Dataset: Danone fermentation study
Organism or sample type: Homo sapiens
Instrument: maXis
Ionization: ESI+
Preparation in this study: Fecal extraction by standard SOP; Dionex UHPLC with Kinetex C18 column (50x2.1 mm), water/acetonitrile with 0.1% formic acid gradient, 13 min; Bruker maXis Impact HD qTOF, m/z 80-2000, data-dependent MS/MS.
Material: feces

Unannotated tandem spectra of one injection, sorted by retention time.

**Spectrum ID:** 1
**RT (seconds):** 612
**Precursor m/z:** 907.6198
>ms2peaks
	87.0445   6
	157.1248   10
	884.6019   10
	885.1122   11
	903.6289   7
	903.6767   5
	904.6181   9
	905.1360   12
	905.6417   28
	907.6143   100

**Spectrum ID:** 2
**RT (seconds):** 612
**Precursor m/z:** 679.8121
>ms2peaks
	81.0311   11
	117.0889   10
	267.1789   10
	337.1055   70
	338.1057   14
	365.1355   100
	366.1392   28
	676.7908   12
	677.1050   11
	677.4143   69

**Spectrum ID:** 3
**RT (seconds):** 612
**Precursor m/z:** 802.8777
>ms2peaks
	87.0448   8
	101.0704   7
	157.1033   8
	287.1848   7
	563.3763   7
	799.5701   7
	800.5427   18
	800.8842   39
	801.2239   41
	802.8847   100

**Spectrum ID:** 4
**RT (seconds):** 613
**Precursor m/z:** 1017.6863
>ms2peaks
	87.0432   14
	117.0915   5
	389.2547   5
	680.4647   4
	737.5140   3
	994.6834   5
	995.1913   6
	1015.2094   17
	1015.7104   19
	1017.6849   100

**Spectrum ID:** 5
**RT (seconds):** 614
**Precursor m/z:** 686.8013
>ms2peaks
	81.0314   5
	87.0445   4
	117.0904   5
	200.1210   4
	389.2531   3
	467.3118   4
	684.4720   4
	684.8052   4
	685.1436   6
	686.8015   100

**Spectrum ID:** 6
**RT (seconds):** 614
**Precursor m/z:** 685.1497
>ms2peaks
	81.0310   78
	87.0445   72
	99.0803   44
	101.0946   42
	117.0907   100
	186.1244   66
	215.1445   49
	233.1765   43
	305.8721   48
	671.1122   43

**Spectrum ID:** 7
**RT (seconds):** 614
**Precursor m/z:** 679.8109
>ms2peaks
	81.0323   18
	87.0449   19
	157.1225   17
	337.1019   45
	365.1362   100
	366.1379   14
	447.2940   14
	676.7874   16
	677.1199   21
	677.4062   42

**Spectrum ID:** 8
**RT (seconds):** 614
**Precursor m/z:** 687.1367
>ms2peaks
	87.0435   4
	117.0899   7
	186.1242   3
	215.1476   3
	679.4686   4
	684.4653   5
	684.7939   4
	685.1516   7
	685.4360   59
	687.1364   100

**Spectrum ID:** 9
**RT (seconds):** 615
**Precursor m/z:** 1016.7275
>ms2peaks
	87.0429   31
	447.2925   14
	621.4114   11
	737.5009   18
	994.6869   23
	995.1819   13
	995.6819   14
	1013.7405   14
	1015.2025   100
	1016.7338   83

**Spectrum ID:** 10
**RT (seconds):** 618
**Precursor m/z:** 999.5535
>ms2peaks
	337.1044   100
	338.1085   18
	339.1123   2
	685.4379   15
	686.4313   7
	999.5435   4

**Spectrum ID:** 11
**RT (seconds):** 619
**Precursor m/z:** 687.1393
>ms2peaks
	87.0442   2
	117.0912   2
	267.1791   2
	305.8740   2
	389.2556   2
	447.2940   2
	679.4658   2
	685.1548   5
	685.4376   100
	687.1390   78

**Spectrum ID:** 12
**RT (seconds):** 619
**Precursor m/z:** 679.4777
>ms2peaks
	337.1060   43
	365.1374   100
	366.1401   28
	439.2069   29
	495.2659   49
	551.3356   22
	607.3955   33
	663.4562   92
	664.4672   23
	677.4044   55

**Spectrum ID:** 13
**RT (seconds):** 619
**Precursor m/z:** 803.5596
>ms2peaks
	101.0956   6
	117.0900   7
	467.3084   5
	525.3492   7
	800.5516   7
	800.8981   9
	801.2276   13
	801.5647   11
	801.9000   10
	803.5543   100

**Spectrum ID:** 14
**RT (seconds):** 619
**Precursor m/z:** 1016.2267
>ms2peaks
	87.0436   44
	99.0816   27
	563.3750   22
	737.4963   18
	911.6176   19
	994.6799   30
	995.1782   23
	1013.7690   19
	1014.2515   17
	1016.2242   100

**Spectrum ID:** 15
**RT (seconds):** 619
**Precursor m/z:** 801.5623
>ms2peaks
	81.0306   84
	117.0903   60
	380.2422   62
	467.3047   75
	583.3981   100
	795.5499   74
	796.5562   60
	799.5422   83
	799.5912   69
	799.9187   73

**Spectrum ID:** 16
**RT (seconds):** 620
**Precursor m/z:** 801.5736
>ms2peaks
	117.0917   37
	157.1225   24
	175.1329   26
	389.2539   21
	467.3197   21
	613.4234   30
	679.4540   26
	737.5022   31
	799.5730   53
	801.5676   100

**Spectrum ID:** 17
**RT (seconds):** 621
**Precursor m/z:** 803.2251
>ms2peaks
	87.0427   9
	99.0817   5
	409.2577   5
	795.5606   5
	799.5554   5
	800.5342   5
	800.8883   8
	801.2379   14
	801.5723   23
	803.2253   100

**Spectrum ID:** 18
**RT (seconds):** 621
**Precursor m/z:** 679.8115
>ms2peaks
	117.0899   12
	186.1247   12
	247.8305   12
	337.1039   68
	338.1079   16
	365.1364   100
	366.1404   28
	495.2653   16
	663.4542   39
	677.4075   38

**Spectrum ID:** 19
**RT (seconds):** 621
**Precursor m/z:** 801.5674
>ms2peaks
	87.0443   19
	99.0810   38
	273.1918   23
	389.2495   20
	421.9571   31
	561.3581   24
	737.5230   22
	796.5433   20
	799.5937   22
	801.5698   100

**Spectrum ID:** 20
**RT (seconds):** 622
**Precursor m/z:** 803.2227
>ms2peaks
	87.0432   5
	117.0924   6
	467.8074   4
	737.5043   5
	800.0252   4
	800.5649   8
	800.8896   8
	801.2403   16
	801.5750   21
	803.2247   100

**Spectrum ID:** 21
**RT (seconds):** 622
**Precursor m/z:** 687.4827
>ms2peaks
	117.0917   4
	267.1775   5
	305.8707   5
	389.2540   4
	447.2931   5
	467.3172   4
	679.4643   5
	685.1495   4
	685.4363   75
	687.4731   100

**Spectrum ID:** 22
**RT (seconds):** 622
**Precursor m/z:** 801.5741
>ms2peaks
	380.2464   18
	438.2863   22
	447.2868   19
	496.3293   23
	525.3533   26
	621.4139   19
	686.8204   17
	796.5472   17
	799.5515   44
	801.5688   100

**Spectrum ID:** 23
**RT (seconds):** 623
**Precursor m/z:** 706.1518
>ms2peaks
	117.0889   9
	365.1397   76
	366.1412   12
	686.8072   26
	687.1479   12
	687.4772   15
	703.8186   11
	704.1621   13
	704.4745   31
	706.1469   100

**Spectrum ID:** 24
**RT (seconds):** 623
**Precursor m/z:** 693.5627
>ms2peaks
	81.0323   4
	101.0709   4
	117.0902   4
	690.4527   5
	690.7982   4
	690.9771   5
	691.4620   15
	691.5347   6
	691.7962   6
	693.5651   100

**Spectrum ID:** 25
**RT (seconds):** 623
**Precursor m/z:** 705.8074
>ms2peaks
	186.1262   10
	257.1654   11
	365.1372   69
	366.1425   24
	686.8021   15
	687.1294   11
	702.5023   11
	703.8199   13
	704.1568   19
	705.8065   100

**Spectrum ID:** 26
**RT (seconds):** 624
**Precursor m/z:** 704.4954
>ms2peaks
	81.0302   19
	87.0409   27
	157.1210   18
	270.3103   15
	365.1356   100
	686.8005   21
	701.4025   16
	702.4515   14
	702.5015   27
	704.4909   26

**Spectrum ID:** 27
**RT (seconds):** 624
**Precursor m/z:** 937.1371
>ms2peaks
	177.1198   16
	822.5348   12
	866.6636   21
	932.1268   10
	933.1478   16
	933.5612   9
	934.1624   16
	934.6637   32
	935.1481   16
	937.1451   100

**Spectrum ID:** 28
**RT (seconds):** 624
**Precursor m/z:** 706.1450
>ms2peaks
	81.0320   14
	87.0429   20
	365.1333   59
	366.1373   20
	687.1365   14
	687.8064   9
	703.8173   15
	704.1544   26
	704.4711   20
	706.1459   100

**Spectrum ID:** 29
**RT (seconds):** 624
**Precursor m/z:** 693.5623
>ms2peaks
	87.0436   14
	115.0675   7
	117.0922   11
	261.2047   7
	591.3591   9
	690.4653   14
	690.8154   9
	691.4511   30
	691.6192   8
	693.5657   100

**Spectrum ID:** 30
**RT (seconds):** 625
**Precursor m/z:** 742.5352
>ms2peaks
	337.0968   13
	460.2813   50
	465.2866   8
	507.4113   8
	686.8143   10
	687.4637   12
	701.1520   8
	739.2712   9
	739.8287   12
	742.5374   100

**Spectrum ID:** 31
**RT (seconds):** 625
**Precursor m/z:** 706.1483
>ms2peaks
	81.0319   5
	87.0440   11
	175.1338   5
	302.2104   6
	365.1323   41
	703.5415   5
	703.8267   12
	704.1520   13
	704.4899   15
	706.1475   100

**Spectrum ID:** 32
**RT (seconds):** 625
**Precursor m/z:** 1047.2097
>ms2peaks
	87.0426   10
	157.1286   5
	961.6695   4
	1023.7048   5
	1024.2122   8
	1044.2224   23
	1044.7192   23
	1045.2064   7
	1045.2546   17
	1047.2069   100

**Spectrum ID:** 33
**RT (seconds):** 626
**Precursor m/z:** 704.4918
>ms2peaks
	87.0429   38
	117.0915   36
	145.0828   19
	186.1241   19
	200.1189   24
	258.1674   15
	270.3176   27
	365.1360   100
	687.1306   15
	704.4905   54

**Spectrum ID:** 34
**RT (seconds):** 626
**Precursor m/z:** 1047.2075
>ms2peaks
	87.0447   9
	215.0899   3
	229.1454   3
	861.2473   4
	1019.2117   3
	1024.2120   3
	1044.2322   16
	1044.7283   13
	1045.2330   13
	1047.2053   100

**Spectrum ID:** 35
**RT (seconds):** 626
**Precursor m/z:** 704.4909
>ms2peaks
	81.0313   21
	87.0436   47
	117.0929   25
	200.1225   29
	270.3151   19
	287.1812   24
	365.1372   100
	435.4353   19
	701.4376   20
	702.4911   34

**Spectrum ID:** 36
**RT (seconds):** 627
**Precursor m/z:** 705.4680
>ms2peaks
	81.0300   9
	87.0429   7
	117.0901   9
	175.1323   7
	233.1747   6
	267.1799   5
	365.1342   24
	677.4339   5
	703.8234   13
	705.4725   100

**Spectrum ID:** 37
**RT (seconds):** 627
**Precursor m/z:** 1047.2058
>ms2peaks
	677.4611   2
	1023.7082   7
	1024.2153   4
	1024.7185   3
	1025.2600   3
	1044.2227   10
	1044.7091   13
	1045.2452   22
	1045.4425   3
	1047.2048   100

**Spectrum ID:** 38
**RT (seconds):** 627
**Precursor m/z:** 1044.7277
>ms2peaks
	87.0444   43
	99.0800   25
	101.0925   22
	203.1234   26
	1023.7029   48
	1024.1953   39
	1024.6968   59
	1041.7456   25
	1042.2631   42
	1044.7368   100

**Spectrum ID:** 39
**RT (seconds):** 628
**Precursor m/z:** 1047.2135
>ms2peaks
	87.0440   10
	200.1223   3
	203.1279   4
	1023.7090   4
	1024.1930   8
	1025.2303   3
	1044.2278   20
	1044.7266   13
	1045.2218   13
	1047.2056   100

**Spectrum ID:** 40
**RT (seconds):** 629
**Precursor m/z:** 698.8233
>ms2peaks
	81.0305   56
	87.0432   53
	117.0915   64
	247.8335   48
	438.2980   36
	559.5219   71
	630.5513   36
	696.1339   100
	696.4752   58
	696.8082   37

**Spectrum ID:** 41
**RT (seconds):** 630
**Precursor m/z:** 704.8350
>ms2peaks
	81.0311   34
	87.0441   67
	99.0819   40
	117.0901   65
	175.1337   35
	186.1256   37
	200.1207   48
	365.1359   100
	621.4266   39
	704.8259   82

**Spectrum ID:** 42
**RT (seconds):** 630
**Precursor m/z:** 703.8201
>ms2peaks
	87.0436   100
	117.0919   76
	203.1256   46
	305.8761   72
	365.1382   99
	389.2508   72
	447.2957   47
	525.3537   47
	701.5097   83
	703.8270   69

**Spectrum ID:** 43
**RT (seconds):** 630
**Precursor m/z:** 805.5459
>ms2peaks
	737.5521   20
	738.5595   9
	739.5630   5
	801.5713   4
	802.2261   8
	802.5430   7
	802.8891   88
	803.2242   100
	803.5567   85
	803.8917   40

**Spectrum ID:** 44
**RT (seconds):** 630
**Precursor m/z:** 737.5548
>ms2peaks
	319.2077   7
	337.1069   11
	425.2173   13
	689.4649   9
	734.0024   9
	734.4925   10
	734.9414   8
	735.4691   100
	735.5955   12
	737.5526   83

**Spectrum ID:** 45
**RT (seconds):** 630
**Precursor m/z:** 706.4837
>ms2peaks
	87.0433   4
	117.0905   5
	175.1331   3
	365.1343   9
	703.8138   5
	704.1538   9
	704.4916   9
	704.8372   11
	704.9788   3
	706.4852   100

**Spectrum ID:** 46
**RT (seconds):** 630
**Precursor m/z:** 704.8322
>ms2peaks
	81.0308   51
	87.0448   88
	117.0904   95
	175.1289   34
	186.1244   30
	233.1728   45
	305.8716   33
	365.1326   79
	389.2526   40
	704.8254   100

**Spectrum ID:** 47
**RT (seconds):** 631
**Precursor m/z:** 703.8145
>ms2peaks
	87.0434   71
	117.0910   97
	233.1735   63
	244.1646   59
	247.8273   52
	302.2076   61
	365.1403   72
	389.2477   57
	702.1650   57
	703.8126   100

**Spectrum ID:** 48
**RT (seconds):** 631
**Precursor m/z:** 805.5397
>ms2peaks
	525.3511   5
	737.5533   18
	738.5631   10
	801.5677   8
	801.8940   9
	802.2087   6
	802.8886   86
	803.2217   99
	803.5561   100
	803.8894   45

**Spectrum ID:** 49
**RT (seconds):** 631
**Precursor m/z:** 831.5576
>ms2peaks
	172.0723   8
	287.6975   6
	309.2763   5
	763.5675   100
	764.5745   47
	765.5631   10
	827.6381   10
	828.5306   6
	829.5479   7
	829.6718   6

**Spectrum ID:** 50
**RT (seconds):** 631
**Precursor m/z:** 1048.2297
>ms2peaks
	87.0436   8
	1023.7037   6
	1024.6993   3
	1044.2380   6
	1044.7286   10
	1045.2407   15
	1045.7458   12
	1046.2625   7
	1046.7045   67
	1048.2284   100

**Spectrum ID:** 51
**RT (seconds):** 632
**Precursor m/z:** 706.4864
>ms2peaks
	117.0914   3
	247.8320   3
	267.1783   3
	305.8698   3
	365.1379   6
	703.8184   4
	704.1524   5
	704.5047   6
	704.8310   5
	706.4867   100

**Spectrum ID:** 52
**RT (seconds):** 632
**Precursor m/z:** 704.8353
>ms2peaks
	99.0798   22
	117.0893   31
	244.1697   28
	273.1835   24
	286.8650   28
	331.2227   23
	365.1358   65
	447.2924   28
	505.3313   37
	704.8292   100

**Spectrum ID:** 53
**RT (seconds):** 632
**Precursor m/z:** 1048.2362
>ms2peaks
	854.5936   4
	1024.2108   7
	1024.7202   4
	1044.2172   9
	1044.7334   8
	1045.2360   19
	1045.7484   11
	1046.2513   10
	1046.7078   57
	1048.2266   100

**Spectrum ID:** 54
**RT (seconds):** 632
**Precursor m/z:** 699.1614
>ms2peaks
	99.0786   78
	117.0905   86
	175.1332   75
	267.1794   91
	389.2527   79
	409.2728   74
	505.3332   66
	563.3809   75
	679.4568   100
	696.4632   73

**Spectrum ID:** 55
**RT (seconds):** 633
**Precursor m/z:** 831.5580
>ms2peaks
	186.1312   10
	559.5216   9
	634.5204   9
	763.5668   100
	764.5694   84
	765.5769   18
	766.5906   8
	786.5472   7
	829.5986   9
	829.6663   12

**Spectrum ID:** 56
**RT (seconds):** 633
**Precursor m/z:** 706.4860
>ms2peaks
	87.0432   3
	99.0806   3
	117.0917   4
	186.1244   3
	305.8744   2
	365.1331   6
	704.1472   3
	704.4913   6
	704.8338   8
	706.4856   100

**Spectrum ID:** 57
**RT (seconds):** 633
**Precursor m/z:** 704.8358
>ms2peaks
	87.0446   43
	117.0924   62
	175.1335   62
	267.1780   36
	325.2206   40
	365.1341   100
	389.2482   45
	467.3161   37
	563.3790   47
	704.8334   95

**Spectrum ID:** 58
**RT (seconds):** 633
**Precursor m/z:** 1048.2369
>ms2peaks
	87.0445   6
	969.6854   4
	1023.7030   4
	1044.2250   6
	1044.7186   5
	1045.2405   10
	1045.7524   11
	1046.2450   7
	1046.7069   34
	1048.2318   100

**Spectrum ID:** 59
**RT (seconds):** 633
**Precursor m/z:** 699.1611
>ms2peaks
	87.0436   100
	99.0805   83
	117.0902   85
	247.8282   77
	389.2575   56
	438.2880   83
	447.2903   83
	496.3214   67
	525.3517   59
	696.4680   63

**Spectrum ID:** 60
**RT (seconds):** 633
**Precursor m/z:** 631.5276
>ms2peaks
	84.0919   9
	208.2327   8
	215.1793   8
	321.2365   23
	322.2397   10
	385.2802   7
	628.4087   8
	628.7605   8
	629.4143   7
	631.5319   100

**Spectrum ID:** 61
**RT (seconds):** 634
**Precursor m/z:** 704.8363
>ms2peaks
	117.0900   53
	175.1346   32
	186.1240   38
	215.1448   37
	267.1772   32
	273.1907   29
	325.2182   56
	365.1359   100
	409.2648   44
	704.8322   95

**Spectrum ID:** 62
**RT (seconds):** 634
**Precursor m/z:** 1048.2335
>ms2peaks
	87.0441   3
	621.4136   3
	737.5075   3
	1024.1998   3
	1044.7212   4
	1045.2406   6
	1045.7561   12
	1046.2637   7
	1046.7032   28
	1048.2317   100

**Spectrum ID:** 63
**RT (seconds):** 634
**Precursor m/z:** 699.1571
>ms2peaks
	87.0432   78
	99.0789   58
	117.0902   75
	267.1755   68
	389.2535   66
	409.2701   100
	467.3067   80
	496.3332   57
	525.3611   57
	563.3755   60

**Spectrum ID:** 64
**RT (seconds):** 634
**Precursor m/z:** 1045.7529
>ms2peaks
	505.3357   13
	621.4221   12
	679.4547   14
	796.5453   14
	853.5843   17
	961.1609   12
	1023.7159   17
	1027.7084   16
	1044.2235   50
	1045.7513   100

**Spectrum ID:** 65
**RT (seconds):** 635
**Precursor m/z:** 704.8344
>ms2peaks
	99.0806   28
	117.0903   69
	175.1324   33
	215.1460   29
	365.1373   73
	380.2447   34
	467.3076   29
	563.3771   24
	699.1580   25
	704.8303   100

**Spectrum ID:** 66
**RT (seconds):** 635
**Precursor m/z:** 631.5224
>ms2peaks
	321.2379   46
	365.1467   16
	487.3598   7
	585.3903   9
	628.4153   12
	628.7706   11
	629.0966   19
	629.4429   8
	629.5578   27
	631.5303   100

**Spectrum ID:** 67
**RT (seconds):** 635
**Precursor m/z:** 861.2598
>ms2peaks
	525.3430   8
	795.5528   7
	802.8879   10
	803.2236   7
	857.6273   14
	858.2977   8
	858.6672   10
	859.3035   10
	859.6084   18
	861.2656   100

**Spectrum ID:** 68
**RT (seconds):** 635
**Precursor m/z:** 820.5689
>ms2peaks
	87.0442   38
	337.1156   22
	749.5530   54
	750.5444   45
	802.8809   21
	817.0541   23
	817.5344   24
	817.5616   23
	818.6060   24
	820.5616   100

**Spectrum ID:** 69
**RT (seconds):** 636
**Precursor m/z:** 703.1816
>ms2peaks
	117.0919   65
	247.8313   62
	286.8603   51
	305.8728   77
	438.2901   54
	447.2993   72
	467.3098   100
	496.3351   56
	563.3849   57
	621.4124   48

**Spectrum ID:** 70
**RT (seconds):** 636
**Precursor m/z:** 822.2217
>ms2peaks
	87.0430   29
	751.5261   13
	803.2194   21
	803.5572   17
	806.8760   11
	818.9153   14
	819.8979   21
	820.2402   42
	820.5632   40
	822.2216   100

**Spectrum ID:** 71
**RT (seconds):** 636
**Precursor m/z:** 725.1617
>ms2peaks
	87.0439   20
	685.4358   100
	686.4414   62
	687.4422   19
	706.1473   23
	706.4864   38
	706.8132   23
	723.5016   20
	723.6149   12
	725.1544   62

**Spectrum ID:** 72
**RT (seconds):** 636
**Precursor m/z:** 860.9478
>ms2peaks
	496.8287   46
	525.3502   41
	795.5457   41
	802.8871   51
	803.2191   44
	803.5587   52
	803.9006   37
	858.6809   81
	858.9321   49
	859.2839   100

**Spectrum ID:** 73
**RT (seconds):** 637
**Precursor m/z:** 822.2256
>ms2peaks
	87.0451   26
	803.2357   14
	803.5555   23
	803.8819   13
	818.5699   14
	819.5777   15
	819.8976   23
	820.2364   56
	820.5591   63
	822.2211   100

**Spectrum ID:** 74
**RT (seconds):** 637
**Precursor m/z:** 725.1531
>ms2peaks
	258.1663   9
	561.3702   8
	685.4367   100
	686.4377   55
	687.4496   11
	706.1494   27
	706.4816   29
	706.8261   8
	723.4874   14
	725.1565   52

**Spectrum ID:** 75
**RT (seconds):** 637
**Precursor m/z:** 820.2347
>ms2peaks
	81.0310   23
	87.0427   46
	229.1404   20
	233.1750   23
	750.5433   22
	816.0673   37
	816.5565   35
	818.2395   29
	818.5857   28
	820.2316   100

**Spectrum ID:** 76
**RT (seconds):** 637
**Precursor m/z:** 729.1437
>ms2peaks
	685.4357   100
	686.4338   62
	706.1463   55
	706.8134   42
	725.4821   79
	725.5984   33
	725.8195   34
	726.4929   22
	726.5958   26
	727.4725   84

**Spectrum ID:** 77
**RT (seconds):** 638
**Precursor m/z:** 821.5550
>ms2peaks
	99.0805   11
	706.8232   11
	802.9017   9
	803.2397   15
	803.5698   14
	806.5530   10
	818.6097   12
	818.8761   11
	819.8927   23
	821.5496   100

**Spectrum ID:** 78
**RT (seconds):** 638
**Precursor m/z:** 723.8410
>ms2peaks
	87.0460   12
	117.0892   10
	229.1418   13
	588.5364   22
	685.4372   100
	686.4338   31
	706.1481   16
	720.9940   11
	721.5138   19
	721.5553   14

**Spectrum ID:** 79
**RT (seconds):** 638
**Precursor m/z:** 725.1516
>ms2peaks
	117.0913   13
	685.4376   83
	686.4403   31
	706.1528   18
	706.4721   17
	706.8186   16
	722.5052   21
	723.1524   25
	723.4976   22
	725.1539   100

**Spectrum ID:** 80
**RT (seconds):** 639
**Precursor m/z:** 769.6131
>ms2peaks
	101.0682   7
	365.1381   9
	425.2105   9
	482.3698   6
	616.6312   6
	633.5418   7
	767.6206   8
	767.8505   9
	768.0396   13
	769.6219   100

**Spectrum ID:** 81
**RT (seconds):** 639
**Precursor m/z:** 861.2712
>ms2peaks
	117.0904   7
	467.3100   4
	803.2298   10
	857.6323   6
	857.6836   6
	857.9709   5
	858.2899   6
	859.2748   18
	859.6129   28
	861.2648   100

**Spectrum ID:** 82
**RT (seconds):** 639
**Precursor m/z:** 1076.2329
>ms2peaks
	87.0434   8
	316.2184   8
	417.2483   7
	1046.7153   7
	1047.7113   10
	1048.2389   14
	1052.7146   9
	1073.2683   16
	1073.7478   36
	1076.2319   100

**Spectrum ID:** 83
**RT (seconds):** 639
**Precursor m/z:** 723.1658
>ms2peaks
	81.0300   30
	87.0445   81
	229.1391   44
	283.2598   25
	685.4406   100
	686.4402   32
	721.4584   30
	721.4939   32
	721.5223   38
	723.1607   59

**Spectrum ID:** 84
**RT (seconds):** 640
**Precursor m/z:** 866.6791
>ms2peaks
	87.0449   8
	706.1479   9
	706.8165   11
	862.2795   8
	863.5750   26
	863.6739   26
	864.5605   32
	864.6688   12
	864.6957   15
	866.6799   100

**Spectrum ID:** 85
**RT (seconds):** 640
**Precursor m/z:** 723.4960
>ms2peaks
	81.0319   20
	87.0435   57
	186.1237   14
	203.1235   12
	229.1398   17
	685.4358   100
	686.4355   41
	706.7594   15
	721.4972   28
	723.5009   68

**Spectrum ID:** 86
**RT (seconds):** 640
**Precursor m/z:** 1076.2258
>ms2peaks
	87.0441   13
	198.7931   6
	261.1697   5
	337.0943   5
	1052.7473   5
	1053.7157   4
	1073.2565   10
	1073.7500   25
	1074.2670   17
	1076.2281   100

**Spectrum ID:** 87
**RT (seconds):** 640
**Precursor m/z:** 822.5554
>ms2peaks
	117.0882   19
	802.8887   50
	803.2237   24
	803.5566   35
	819.6249   29
	819.9037   27
	820.2424   47
	820.5699   97
	820.8895   20
	822.5632   100

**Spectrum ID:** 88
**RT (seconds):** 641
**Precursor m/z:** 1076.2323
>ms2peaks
	87.0433   11
	200.1365   5
	227.1146   3
	985.9244   3
	1048.2061   3
	1053.2234   6
	1073.2476   17
	1073.7410   21
	1074.2560   21
	1076.2308   100

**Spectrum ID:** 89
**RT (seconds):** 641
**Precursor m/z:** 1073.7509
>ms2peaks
	81.0702   16
	203.1270   16
	206.1371   16
	988.6467   25
	1052.7234   32
	1053.2434   45
	1053.7240   18
	1071.2301   20
	1071.7550   20
	1073.7465   100

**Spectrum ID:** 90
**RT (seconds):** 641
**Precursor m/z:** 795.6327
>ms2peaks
	467.3125   16
	496.3338   18
	496.8317   20
	525.3566   20
	554.8748   20
	747.4873   24
	791.5411   19
	792.0352   21
	793.4925   88
	795.6291   100

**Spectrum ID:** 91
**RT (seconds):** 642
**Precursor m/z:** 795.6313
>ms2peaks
	447.2971   11
	496.3292   13
	525.8474   11
	545.3751   10
	555.3666   13
	737.5118   14
	747.4941   10
	791.5455   12
	793.4921   89
	795.6301   100

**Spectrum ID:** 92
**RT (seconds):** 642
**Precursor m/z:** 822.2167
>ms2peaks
	87.0436   21
	175.1384   12
	258.1633   11
	802.8840   19
	803.2353   14
	803.5507   11
	819.8989   44
	820.2321   30
	820.5756   53
	822.2283   100

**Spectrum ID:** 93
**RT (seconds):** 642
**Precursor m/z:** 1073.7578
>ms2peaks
	87.0439   36
	203.1325   38
	1052.6917   37
	1053.2220   51
	1053.7096   21
	1054.2184   22
	1069.4779   22
	1071.2841   24
	1071.7551   24
	1073.7556   100

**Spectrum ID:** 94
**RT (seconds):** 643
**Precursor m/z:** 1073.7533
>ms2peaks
	87.0439   35
	203.1292   16
	399.2249   19
	725.8232   14
	1048.2229   15
	1052.7025   34
	1053.2358   19
	1053.7007   16
	1071.2753   18
	1073.7433   100

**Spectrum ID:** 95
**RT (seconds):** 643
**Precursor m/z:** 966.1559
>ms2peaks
	87.0427   25
	803.5529   23
	942.6552   15
	962.1136   16
	962.2145   17
	963.1638   17
	963.2433   15
	963.6874   33
	964.1863   21
	966.1672   100

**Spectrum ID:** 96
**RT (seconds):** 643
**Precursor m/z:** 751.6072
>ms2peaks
	87.0434   10
	117.0894   8
	641.4525   8
	725.4933   10
	725.8392   10
	748.4942   22
	748.8442   10
	749.5154   20
	749.8317   14
	751.6103   100

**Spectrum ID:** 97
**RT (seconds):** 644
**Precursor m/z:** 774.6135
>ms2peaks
	217.1030   10
	706.6324   100
	707.6404   52
	725.4884   15
	770.4994   18
	770.6185   21
	771.5620   11
	771.6041   16
	772.2771   13
	772.6336   10

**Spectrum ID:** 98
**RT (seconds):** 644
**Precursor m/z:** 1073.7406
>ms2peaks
	87.0443   24
	117.0904   29
	170.9611   17
	331.2367   16
	596.9594   16
	1052.7039   18
	1052.7460   22
	1053.2117   34
	1054.2460   24
	1073.7535   100

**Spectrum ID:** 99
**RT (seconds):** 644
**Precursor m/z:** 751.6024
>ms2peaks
	87.0430   15
	718.5564   9
	725.4858   12
	725.8167   24
	748.4977   18
	748.6298   10
	748.8394   11
	749.5090   18
	749.5779   8
	751.6085   100

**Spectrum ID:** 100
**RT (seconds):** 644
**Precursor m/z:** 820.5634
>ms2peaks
	87.0436   23
	233.1753   16
	422.2582   16
	751.5642   20
	816.5554   20
	816.6702   13
	818.2618   13
	818.5801   30
	818.8994   18
	820.5619   100
